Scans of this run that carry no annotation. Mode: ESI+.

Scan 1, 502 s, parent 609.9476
# m/z I
81.0312 13
115.0781 13
117.0930 53
175.1368 100
180.9942 16
186.1265 29
215.1457 13
233.1810 20
283.2692 16
291.2261 16
313.2050 27
331.2139 23
337.1108 24
389.2546 46
447.3021 32
487.3343 13
505.3386 29
563.3901 24

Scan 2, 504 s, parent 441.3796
# m/z I
109.1059 5
123.1203 5
133.1056 4
135.1188 6
147.1191 5
149.1343 5
161.1382 4
187.1503 4
189.1646 5
217.1621 4
233.0855 4
235.1779 4
269.2313 4
405.3520 12
438.5096 100
439.3220 5
439.5153 43
441.3796 4

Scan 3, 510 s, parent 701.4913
# m/z I
89.0626 3
184.0775 13
309.2841 4
310.2886 3
337.1109 4
365.1383 8
407.0641 3
563.5130 8
699.3293 2
701.4908 100

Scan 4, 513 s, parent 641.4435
# m/z I
117.0939 5
133.0866 1
175.1370 2
186.1249 1
325.2039 2
337.1108 1
389.2611 2
505.3450 2
563.3900 1
639.3908 2
641.4452 100

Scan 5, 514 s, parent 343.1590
# m/z I
95.0512 4
105.0358 65
106.0399 5
163.0785 100
164.0800 13
324.3284 4
341.2676 5

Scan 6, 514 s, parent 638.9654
# m/z I
115.0806 25
117.0934 100
157.1056 24
175.1365 89
233.1811 33
255.1581 22
325.2069 20
337.1068 58
338.1047 21
389.2593 41
447.3072 35
505.3391 25
563.3806 33
621.4390 31
622.4249 21

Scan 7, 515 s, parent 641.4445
# m/z I
115.0778 1
117.0942 3
157.1093 1
175.1353 2
186.1295 1
233.1774 2
313.2008 1
325.2099 1
371.2471 1
389.2532 2
447.3029 1
505.3430 1
563.3865 1
621.4334 1
638.4397 1
639.4069 1
639.8874 1
641.4446 100

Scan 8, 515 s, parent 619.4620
# m/z I
269.9409 3
287.9511 4
289.9477 5
290.9304 4
291.9422 3
331.9589 10
351.9649 7
353.9606 4
393.9762 20
413.9820 12
415.9781 15
455.9940 16
457.9897 5
475.9996 19
477.9949 38
540.0129 100
541.0153 8
558.0236 35

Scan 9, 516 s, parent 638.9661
# m/z I
99.0834 28
117.0935 87
157.1052 31
175.1350 100
186.1289 24
233.1766 65
255.1609 22
291.2179 22
313.1999 19
331.2148 23
337.1087 24
371.2435 26
389.2555 52
447.2995 65
448.3014 21
505.3428 46
563.3879 41
621.4316 60

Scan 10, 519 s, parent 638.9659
# m/z I
99.0842 23
115.0816 19
117.0932 100
157.1075 25
175.1366 78
186.1284 24
233.1786 36
255.1550 17
313.2001 34
331.2123 27
337.1073 17
371.2458 28
389.2554 55
447.2975 72
448.3014 19
505.3406 57
563.3851 52
621.4267 65

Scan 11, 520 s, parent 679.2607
# m/z I
337.1102 48
338.1121 11
365.1405 100
366.1429 24
677.4530 4

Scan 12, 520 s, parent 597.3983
# m/z I
87.0482 7
337.1103 5
595.3792 6
597.3984 100

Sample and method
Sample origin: Homo sapiens
MS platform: maXis
Preparation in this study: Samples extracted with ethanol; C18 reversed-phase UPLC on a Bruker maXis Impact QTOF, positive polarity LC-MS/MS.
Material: feces
Method: C18 RP-UPLC maXis Impact positive mode
Clinical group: healthy late preterm infant
